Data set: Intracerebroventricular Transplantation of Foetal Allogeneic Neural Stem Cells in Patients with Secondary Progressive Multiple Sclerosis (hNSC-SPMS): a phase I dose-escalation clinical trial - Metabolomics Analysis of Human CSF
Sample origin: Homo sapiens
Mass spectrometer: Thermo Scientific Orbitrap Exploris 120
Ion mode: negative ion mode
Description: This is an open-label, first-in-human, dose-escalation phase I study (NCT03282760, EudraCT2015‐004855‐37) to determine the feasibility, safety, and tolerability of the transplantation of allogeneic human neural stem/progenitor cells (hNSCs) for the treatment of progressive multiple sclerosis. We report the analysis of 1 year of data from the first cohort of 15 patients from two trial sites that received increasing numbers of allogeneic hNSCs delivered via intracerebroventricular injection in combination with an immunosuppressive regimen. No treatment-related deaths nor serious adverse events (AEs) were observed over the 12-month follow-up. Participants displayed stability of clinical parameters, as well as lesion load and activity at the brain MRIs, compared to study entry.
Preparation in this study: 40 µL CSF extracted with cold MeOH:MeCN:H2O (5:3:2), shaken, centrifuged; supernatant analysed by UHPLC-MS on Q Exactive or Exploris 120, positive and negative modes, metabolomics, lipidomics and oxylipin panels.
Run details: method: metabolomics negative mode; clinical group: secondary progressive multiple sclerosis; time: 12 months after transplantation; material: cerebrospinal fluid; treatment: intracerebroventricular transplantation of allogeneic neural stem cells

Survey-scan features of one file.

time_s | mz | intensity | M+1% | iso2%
161 | 116.913 | 7.7e4 | - | -
161 | 156.912 | 7.1e4 | - | -
161 | 597.368 | 7.0e4 | - | -
161 | 451.292 | 6.5e4 | - | -
161 | 281.070 | 4.8e5 | - | -
161 | 792.576 | 3.2e5 | 52 | -
161 | 348.075 | 2.6e5 | - | -
161 | 201.957 | 1.8e5 | - | -
161 | 655.069 | 1.5e5 | - | -
161 | 131.035 | 1.0e5 | - | -
161 | 241.217 | 9.4e4 | - | -
161 | 432.033 | 6.2e4 | - | -
161 | 731.067 | 6.2e5 | 65 | 40
161 | 431.087 | 4.8e5 | - | -
161 | 391.125 | 2.5e5 | - | -
161 | 171.103 | 1.4e5 | - | -
162 | 339.200 | 5.1e5 | 27 | -
162 | 221.121 | 4.1e5 | - | -
162 | 68.996 | 3.7e5 | - | -
162 | 778.559 | 1.8e5 | - | -
162 | 587.107 | 1.5e5 | - | -
162 | 157.123 | 1.1e5 | - | -
162 | 589.104 | 8.4e4 | - | -
162 | 287.994 | 6.8e4 | - | -
162 | 372.065 | 1.1e6 | - | -
162 | 300.026 | 1.0e6 | 9 | 11
162 | 389.077 | 5.0e5 | 18 | 24
162 | 463.059 | 4.1e5 | 24 | -
162 | 65.015 | 3.6e5 | - | -
162 | 298.046 | 3.4e5 | - | -
162 | 431.033 | 3.0e5 | - | -
162 | 445.085 | 2.3e5 | - | -
162 | 167.020 | 2.1e5 | - | -
162 | 377.300 | 1.6e5 | - | -
162 | 403.325 | 1.5e5 | - | -
162 | 535.412 | 1.3e5 | - | -
162 | 825.114 | 1.2e5 | - | -
162 | 589.086 | 1.2e5 | - | -
162 | 669.121 | 1.1e5 | - | -
162 | 291.200 | 8.5e4 | - | -
162 | 648.111 | 7.2e4 | - | -
162 | 534.354 | 6.1e4 | - | -
162 | 373.063 | 7.9e5 | - | -
162 | 581.049 | 1.6e5 | - | -
162 | 647.110 | 1.1e5 | - | -
162 | 585.127 | 8.3e4 | - | -
162 | 635.056 | 8.2e4 | - | -
162 | 523.062 | 3.2e5 | 30 | -
162 | 597.081 | 2.2e5 | 45 | -
162 | 595.102 | 2.0e5 | - | -
162 | 596.101 | 1.4e5 | - | -
162 | 649.089 | 1.4e5 | - | -
162 | 651.086 | 1.4e5 | - | -
162 | 727.108 | 6.1e4 | - | -
163 | 521.083 | 9.9e5 | 42 | 25
163 | 857.093 | 7.5e5 | - | -
163 | 789.035 | 7.4e5 | 62 | 47
163 | 761.131 | 1.2e5 | - | -
163 | 657.066 | 8.7e4 | - | -
163 | 656.068 | 6.1e4 | - | -
163 | 821.117 | 1.0e6 | 65 | 52
163 | 367.262 | 9.4e5 | 23 | -
163 | 859.091 | 7.4e5 | 63 | 33
163 | 858.094 | 6.8e5 | - | -
163 | 579.125 | 1.1e5 | - | -
163 | 536.381 | 1.0e5 | - | -
163 | 720.149 | 9.0e4 | - | -
163 | 218.852 | 8.8e4 | - | -
163 | 535.403 | 7.1e4 | - | -
163 | 248.080 | 4.0e5 | - | -
163 | 522.101 | 1.4e5 | 35 | -
163 | 649.107 | 8.0e4 | - | -
163 | 207.106 | 7.6e4 | - | -
164 | 93.020 | 9.9e4 | - | -
164 | 361.260 | 4.5e5 | 28 | -
164 | 463.328 | 3.2e5 | - | -
164 | 351.231 | 3.0e5 | - | -
164 | 647.127 | 2.5e5 | 54 | -
164 | 672.149 | 1.1e5 | - | -
164 | 884.112 | 8.8e4 | - | -
164 | 403.306 | 8.0e4 | - | -
164 | 896.184 | 1.1e6 | 76 | 63
164 | 303.233 | 1.0e6 | 28 | -
164 | 557.497 | 7.8e5 | 41 | -
164 | 521.100 | 3.9e5 | - | -
164 | 449.312 | 2.0e5 | - | -
164 | 785.053 | 1.7e5 | 68 | 66
164 | 701.594 | 1.6e5 | - | -
164 | 876.160 | 1.3e5 | - | -
164 | 309.205 | 1.2e5 | - | -
164 | 118.016 | 1.0e5 | - | -
164 | 323.190 | 1.0e5 | - | -
164 | 298.156 | 7.4e4 | - | -
164 | 750.133 | 7.4e4 | - | -
164 | 899.493 | 7.3e4 | - | -
164 | 166.994 | 2.1e5 | - | -
164 | 689.325 | 1.8e5 | - | -
164 | 788.051 | 9.3e4 | - | -
164 | 74.991 | 8.0e4 | - | -
164 | 118.918 | 7.5e4 | - | -
165 | 956.121 | 7.5e4 | - | -
165 | 147.019 | 6.2e4 | - | -
165 | 835.188 | 1.2e6 | - | -
165 | 372.065 | 1.2e6 | - | -
165 | 373.063 | 8.7e5 | 22 | -
165 | 300.026 | 7.8e5 | - | -
165 | 301.023 | 5.6e5 | - | -
165 | 645.130 | 4.6e5 | 48 | -
165 | 951.125 | 4.4e5 | - | -
165 | 837.187 | 2.8e5 | 35 | -
165 | 87.009 | 2.6e5 | - | -
165 | 725.087 | 1.6e5 | 65 | -
165 | 89.042 | 1.2e5 | - | -
165 | 657.102 | 1.2e5 | - | -
165 | 739.102 | 1.1e5 | - | -
165 | 92.022 | 9.5e4 | - | -
165 | 418.344 | 9.5e4 | - | -
165 | 811.142 | 9.0e4 | - | -
165 | 741.100 | 8.7e4 | - | -
165 | 512.362 | 7.7e4 | - | -
165 | 655.086 | 7.5e4 | - | -
165 | 599.060 | 1.5e5 | - | -
165 | 374.045 | 9.3e4 | - | -
165 | 317.107 | 8.4e4 | - | -
165 | 317.072 | 8.3e4 | - | -
165 | 275.054 | 7.5e4 | - | -
165 | 637.053 | 2.0e5 | - | -
165 | 377.300 | 1.8e5 | - | -
165 | 817.156 | 1.7e5 | 48 | -
165 | 685.115 | 1.7e5 | - | -
165 | 167.020 | 1.4e5 | - | -
165 | 159.942 | 1.4e5 | - | -
165 | 611.151 | 1.1e5 | - | -
166 | 584.079 | 1.2e6 | 41 | 24
166 | 633.058 | 1.0e6 | 51 | 79
166 | 836.188 | 6.3e5 | - | -
166 | 952.125 | 4.8e5 | 82 | 48
166 | 561.053 | 4.7e5 | 38 | -
166 | 298.046 | 4.7e5 | - | -
166 | 609.154 | 3.0e5 | - | -
166 | 387.097 | 1.7e5 | - | -
166 | 226.025 | 1.6e5 | - | -
166 | 891.231 | 1.3e5 | 73 | -
166 | 660.076 | 1.2e5 | - | -
166 | 74.991 | 1.1e5 | - | -
166 | 687.114 | 1.0e5 | - | -
166 | 226.028 | 7.7e4 | - | -
166 | 583.028 | 7.5e4 | - | -
166 | 878.216 | 1.2e6 | 71 | -
166 | 874.162 | 7.8e5 | 38 | -
166 | 748.134 | 6.5e5 | - | -
166 | 819.137 | 3.2e5 | - | -
166 | 93.021 | 1.5e5 | - | -
166 | 729.087 | 1.4e5 | - | -
166 | 71.014 | 9.9e4 | - | -
166 | 523.062 | 1.3e6 | 38 | -
166 | 595.102 | 6.4e5 | - | -
166 | 302.985 | 6.2e5 | - | -
166 | 493.070 | 4.5e5 | 32 | -
166 | 451.058 | 4.4e5 | - | -
166 | 435.045 | 3.1e5 | - | -
166 | 881.215 | 2.9e5 | - | -
166 | 565.109 | 2.0e5 | - | -
166 | 669.121 | 1.6e5 | - | -
166 | 211.046 | 7.5e4 | - | -
167 | 655.050 | 8.7e5 | 49 | 36
167 | 627.146 | 1.9e5 | - | -
167 | 528.105 | 9.8e5 | 34 | -
167 | 907.229 | 4.2e5 | - | -
168 | 579.052 | 1.3e6 | 44 | 39
168 | 683.173 | 1.1e6 | - | -
168 | 543.119 | 9.9e5 | - | -
168 | 596.121 | 9.0e5 | - | -
168 | 550.127 | 6.9e5 | - | -
168 | 417.071 | 6.9e5 | - | -
168 | 565.164 | 5.8e5 | - | -
168 | 549.132 | 5.7e5 | - | -
168 | 134.866 | 5.6e5 | - | -
168 | 905.229 | 4.8e5 | - | -
168 | 100.934 | 2.3e5 | - | -
168 | 103.004 | 2.0e5 | - | -
168 | 449.043 | 8.2e5 | - | -
168 | 449.098 | 4.2e5 | - | -
168 | 881.084 | 3.0e5 | - | -
168 | 136.863 | 2.9e5 | - | -
168 | 125.900 | 2.8e5 | - | -
168 | 126.965 | 5.7e5 | - | -
168 | 546.133 | 2.6e5 | - | -
168 | 445.084 | 1.3e6 | 40 | 16
168 | 734.096 | 1.2e6 | 48 | 33
168 | 136.892 | 8.3e5 | - | -
169 | 357.105 | 3.5e5 | - | -
169 | 885.550 | 3.0e5 | - | -
169 | 587.339 | 2.6e5 | - | -
169 | 880.214 | 9.9e5 | 43 | 24
169 | 742.540 | 3.8e5 | - | -
169 | 717.527 | 2.3e5 | - | -
169 | 599.060 | 2.1e5 | - | -
169 | 396.348 | 1.8e5 | - | -
169 | 766.539 | 9.3e5 | 47 | -
169 | 750.544 | 3.1e5 | 70 | -
169 | 473.385 | 2.3e5 | - | -
169 | 441.263 | 1.9e5 | - | -
169 | 407.266 | 1.9e5 | - | -
169 | 533.406 | 1.3e6 | 44 | -
169 | 149.010 | 1.3e6 | - | -
169 | 372.276 | 8.1e5 | - | -
169 | 255.233 | 6.4e5 | - | -
169 | 453.271 | 4.7e5 | - | -
169 | 283.264 | 3.7e5 | - | -
169 | 583.101 | 3.6e5 | - | -
169 | 613.542 | 3.1e5 | - | -
169 | 593.373 | 2.6e5 | - | -
169 | 520.394 | 2.5e5 | - | -
169 | 468.289 | 2.4e5 | - | -
169 | 159.942 | 2.2e5 | - | -
169 | 818.591 | 1.6e5 | - | -
169 | 465.307 | 1.4e5 | - | -
169 | 752.560 | 1.4e5 | - | -
169 | 305.197 | 1.3e5 | - | -
169 | 281.249 | 1.1e5 | - | -
170 | 443.242 | 4.3e5 | - | -
170 | 898.206 | 2.7e5 | - | -
170 | 840.576 | 2.6e5 | - | -
170 | 372.120 | 2.4e5 | - | -
170 | 891.231 | 2.3e5 | - | -
170 | 299.099 | 2.3e5 | - | -
170 | 817.157 | 1.6e5 | - | -
170 | 874.491 | 1.4e5 | - | -
170 | 132.900 | 1.4e5 | - | -
170 | 955.121 | 1.3e5 | - | -
170 | 845.612 | 1.1e5 | - | -
170 | 659.027 | 9.5e5 | 54 | 34
170 | 753.626 | 3.9e5 | - | -
170 | 135.895 | 3.2e5 | - | -
170 | 65.015 | 2.2e5 | - | -
170 | 953.123 | 2.0e5 | - | -
170 | 373.117 | 1.7e5 | - | -
170 | 597.100 | 1.4e5 | - | -
170 | 637.129 | 1.0e5 | - | -
170 | 66.010 | 8.1e4 | - | -
170 | 785.054 | 6.6e5 | 69 | 68
170 | 609.528 | 4.1e5 | - | -
170 | 367.262 | 3.1e5 | - | -
170 | 103.004 | 1.8e5 | - | -
170 | 797.127 | 1.4e5 | - | -
171 | 741.356 | 6.0e5 | 48 | -
171 | 633.093 | 4.0e5 | - | -
171 | 613.076 | 2.7e5 | 62 | -
171 | 221.121 | 2.1e5 | - | -
171 | 665.102 | 1.9e5 | - | -
171 | 417.341 | 1.8e5 | - | -
171 | 636.128 | 1.4e5 | - | -
171 | 132.868 | 1.0e6 | - | -
171 | 92.022 | 7.5e5 | - | -
171 | 595.102 | 4.5e5 | 41 | -
171 | 101.024 | 2.0e5 | - | -
171 | 537.078 | 2.8e5 | - | -
171 | 118.933 | 1.2e6 | - | -
171 | 141.017 | 1.1e6 | - | -
171 | 315.058 | 1.1e6 | - | -
171 | 74.991 | 1.0e6 | - | -
171 | 225.062 | 1.0e6 | - | -
171 | 285.065 | 9.7e5 | - | -
171 | 815.376 | 3.3e5 | - | -
171 | 285.083 | 2.9e5 | - | -
171 | 117.932 | 2.4e5 | - | -
172 | 373.045 | 1.3e6 | - | -
172 | 317.072 | 1.1e6 | - | -
172 | 241.039 | 1.0e6 | - | -
172 | 227.022 | 6.4e5 | - | -
172 | 93.001 | 4.8e5 | - | -
172 | 625.166 | 4.5e5 | - | -
172 | 792.576 | 2.1e5 | - | -
172 | 103.040 | 1.5e5 | - | -
172 | 114.949 | 2.9e5 | - | -
172 | 127.001 | 2.7e5 | - | -
172 | 136.863 | 2.6e5 | - | -
172 | 359.084 | 8.0e5 | - | -
172 | 99.926 | 5.5e5 | - | -
172 | 160.938 | 4.2e5 | - | -
172 | 657.139 | 3.8e5 | - | -
172 | 74.990 | 3.3e5 | - | -
172 | 217.854 | 3.3e5 | - | -
172 | 551.148 | 1.2e6 | 30 | -
172 | 504.121 | 1.2e6 | - | -
172 | 611.132 | 9.6e5 | 37 | -
172 | 465.109 | 8.8e5 | - | -
172 | 597.081 | 7.3e5 | - | -
172 | 449.043 | 6.9e5 | - | -
172 | 816.576 | 5.4e5 | - | -
172 | 931.131 | 5.4e5 | - | -
172 | 300.026 | 4.9e5 | - | -
172 | 929.132 | 4.5e5 | 76 | -
172 | 858.094 | 4.5e5 | - | -
172 | 565.163 | 3.6e5 | - | -
172 | 725.105 | 3.4e5 | - | -
172 | 723.108 | 3.2e5 | - | -
172 | 792.533 | 2.2e5 | - | -
172 | 201.957 | 2.1e5 | - | -
173 | 859.091 | 8.1e5 | 83 | -
173 | 857.093 | 4.9e5 | - | -
173 | 719.149 | 2.2e5 | - | -
173 | 443.242 | 4.0e5 | - | -
173 | 802.560 | 3.6e5 | 39 | -
173 | 821.117 | 3.5e5 | 63 | -
173 | 301.023 | 3.3e5 | - | -
173 | 357.105 | 1.2e5 | - | -
174 | 766.539 | 1.3e6 | 48 | -
174 | 467.287 | 1.3e6 | 25 | -
174 | 311.169 | 1.1e6 | 27 | -
174 | 325.184 | 9.5e5 | 24 | -
174 | 803.106 | 8.0e5 | 59 | 52
174 | 239.077 | 7.6e5 | - | -
174 | 731.066 | 7.6e5 | 54 | 52
174 | 519.391 | 7.5e5 | 37 | -
174 | 750.544 | 5.7e5 | 55 | -
174 | 253.217 | 4.7e5 | - | -
174 | 449.258 | 4.0e5 | 30 | -
174 | 613.076 | 3.7e5 | - | -
174 | 897.153 | 3.2e5 | - | -
174 | 611.384 | 3.0e5 | - | -
174 | 465.308 | 2.6e5 | - | -
174 | 449.294 | 2.4e5 | - | -
174 | 726.544 | 2.4e5 | - | -
174 | 669.120 | 2.3e5 | - | -
174 | 830.591 | 2.0e5 | - | -
174 | 617.482 | 2.0e5 | - | -
174 | 774.544 | 2.0e5 | - | -
174 | 776.560 | 1.9e5 | - | -
174 | 551.363 | 1.9e5 | - | -
174 | 149.061 | 1.8e5 | - | -
174 | 700.529 | 1.5e5 | - | -
174 | 180.034 | 1.4e5 | - | -
174 | 187.098 | 1.2e5 | - | -
174 | 179.035 | 8.9e4 | - | -
174 | 473.385 | 8.4e5 | 30 | -
174 | 283.264 | 8.1e5 | - | -
174 | 533.352 | 7.8e5 | - | -
174 | 716.524 | 6.7e5 | 45 | -
174 | 701.521 | 5.8e5 | - | -
174 | 613.541 | 4.1e5 | 51 | -
174 | 407.266 | 4.1e5 | - | -
174 | 583.494 | 3.2e5 | - | -
174 | 743.543 | 2.7e5 | 42 | -
174 | 763.609 | 2.2e5 | - | -
174 | 792.555 | 2.1e5 | - | -
174 | 611.329 | 2.1e5 | - | -
174 | 724.529 | 1.9e5 | - | -
174 | 594.375 | 1.7e5 | - | -
174 | 586.513 | 1.5e5 | - | -
174 | 677.449 | 1.3e5 | - | -
174 | 128.035 | 1.2e5 | - | -
174 | 803.662 | 3.6e5 | 52 | -
174 | 627.521 | 4.5e5 | 45 | -
174 | 845.616 | 3.3e5 | 61 | -
174 | 701.503 | 2.0e5 | - | -
174 | 777.563 | 1.1e5 | - | -
174 | 281.249 | 1.0e5 | - | -
175 | 895.155 | 1.1e6 | 58 | -
175 | 112.986 | 1.0e6 | - | -
175 | 427.200 | 5.4e5 | - | -
175 | 585.510 | 4.2e5 | - | -
175 | 742.539 | 3.9e5 | - | -
175 | 537.078 | 3.0e5 | 36 | -
175 | 702.524 | 3.0e5 | - | -
175 | 701.594 | 2.4e5 | - | -
175 | 953.123 | 2.3e5 | - | -
175 | 752.560 | 2.1e5 | - | -
175 | 163.040 | 2.0e5 | - | -
175 | 227.202 | 1.6e5 | - | -
175 | 727.547 | 1.3e5 | - | -
175 | 775.547 | 1.2e5 | - | -
175 | 819.595 | 1.0e5 | - | -
175 | 89.024 | 5.9e5 | - | -
175 | 609.510 | 5.2e5 | 34 | -
175 | 534.354 | 2.8e5 | - | -
175 | 129.056 | 1.7e5 | - | -
175 | 93.020 | 1.3e5 | - | -
175 | 134.047 | 1.2e5 | - | -
175 | 240.081 | 9.5e4 | - | -
175 | 156.912 | 7.7e4 | - | -
175 | 92.025 | 6.3e4 | - | -
175 | 101.024 | 2.0e5 | - | -
175 | 387.097 | 1.2e5 | - | -
175 | 902.522 | 1.1e5 | - | -
175 | 896.205 | 9.8e4 | - | -
175 | 588.341 | 8.0e4 | - | -
175 | 597.368 | 7.5e4 | - | -
175 | 240.077 | 7.2e4 | - | -
175 | 72.993 | 6.3e4 | - | -
175 | 371.066 | 8.8e5 | 23 | 18
175 | 748.147 | 8.2e5 | 76 | 41
175 | 867.187 | 6.1e5 | - | -
175 | 868.187 | 5.9e5 | 85 | -
175 | 305.249 | 4.6e5 | 24 | -
175 | 275.054 | 2.7e5 | - | -
175 | 431.033 | 2.7e5 | 32 | -
175 | 803.086 | 1.9e5 | - | -
175 | 647.110 | 1.8e5 | 38 | -
